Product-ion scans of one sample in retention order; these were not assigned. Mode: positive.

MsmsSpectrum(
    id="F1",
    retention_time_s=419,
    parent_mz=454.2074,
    mass_to_charge=np.array([271.133,299.128,313.144,327.122,331.154,341.138,341.176,359.149,359.187,373.165,373.202,377.160,387.143,387.182,391.174,401.158,401.196,405.152,419.169,419.209,437.178,454.203]),
    I=np.array([38,49,49,44,39,54,51,78,44,46,41,47,64,41,60,41,62,78,100,78,60,51])
)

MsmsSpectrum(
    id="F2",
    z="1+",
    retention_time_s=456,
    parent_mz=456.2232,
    mass_to_charge=np.array([104.107,107.086,259.133,283.133,287.128,301.144,311.128,315.159,329.138,343.154,347.149,361.165,371.148,375.140,375.182,379.178,389.159,393.193,403.168,407.173,421.183,439.200]),
    I=np.array([43,36,38,47,37,51,43,36,59,60,48,72,42,35,36,41,81,38,42,100,80,49])
)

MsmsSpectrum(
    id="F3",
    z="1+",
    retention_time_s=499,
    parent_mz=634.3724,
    mass_to_charge=np.array([81.070,93.070,95.049,95.086,105.070,107.086,109.065,109.101,119.086,121.101,123.081,133.101,135.080,135.117,145.101,149.096,156.102,238.179,312.218,518.386,616.369,634.377]),
    I=np.array([16,19,21,18,18,18,21,13,16,19,15,16,19,13,14,14,18,14,17,15,31,100])
)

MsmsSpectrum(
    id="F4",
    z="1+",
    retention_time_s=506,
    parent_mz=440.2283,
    mass_to_charge=np.array([89.060,107.086,133.086,177.091,184.073,239.148,267.139,271.133,285.149,299.164,313.143,327.159,331.154,345.170,359.149,359.185,363.180,373.165,377.198,391.177,405.189,423.205]),
    I=np.array([45,44,35,33,37,62,39,37,54,33,62,47,52,92,38,33,36,62,43,100,81,62])
)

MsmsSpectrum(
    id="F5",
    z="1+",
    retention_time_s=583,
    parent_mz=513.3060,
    mass_to_charge=np.array([81.070,89.060,91.054,93.070,95.086,105.070,107.086,109.065,109.101,119.086,121.101,131.086,133.086,133.101,135.080,145.101,147.117,149.097,161.133,187.112,283.177,450.102]),
    I=np.array([93,97,58,72,60,81,71,59,66,100,93,66,67,94,74,85,58,69,58,58,57,74])
)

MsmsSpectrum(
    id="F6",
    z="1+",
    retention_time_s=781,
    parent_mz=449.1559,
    mass_to_charge=np.array([91.055,281.100,283.115,355.067,361.075,363.072,365.089,369.298,381.082,383.098,385.113,403.124,408.129,421.135,426.140,444.152,449.162]),
    I=np.array([3,3,3,3,4,8,5,49,10,40,24,100,20,54,98,14,7])
)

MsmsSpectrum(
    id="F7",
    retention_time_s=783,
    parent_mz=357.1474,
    mass_to_charge=np.array([85.122,90.977,220.935,240.232,333.917,357.147]),
    I=np.array([3,14,9,12,5,100])
)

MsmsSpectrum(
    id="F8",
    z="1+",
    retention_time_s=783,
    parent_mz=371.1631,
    mass_to_charge=np.array([90.977,109.116,124.087,125.091,151.086,314.747,314.782,371.163]),
    I=np.array([15,4,23,10,5,8,8,100])
)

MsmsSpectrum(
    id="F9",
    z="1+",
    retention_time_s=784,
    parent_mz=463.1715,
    mass_to_charge=np.array([144.968,173.155,178.978,203.053,231.000,313.914,379.101,397.114,399.126,408.284,417.139,422.144,435.151,440.155,458.164,463.170]),
    I=np.array([4,4,5,5,4,4,7,29,5,4,62,15,37,100,17,6])
)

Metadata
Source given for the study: Ocean Environmental Samples
Instrument: Q Exactive
Method: Q Exactive
Project: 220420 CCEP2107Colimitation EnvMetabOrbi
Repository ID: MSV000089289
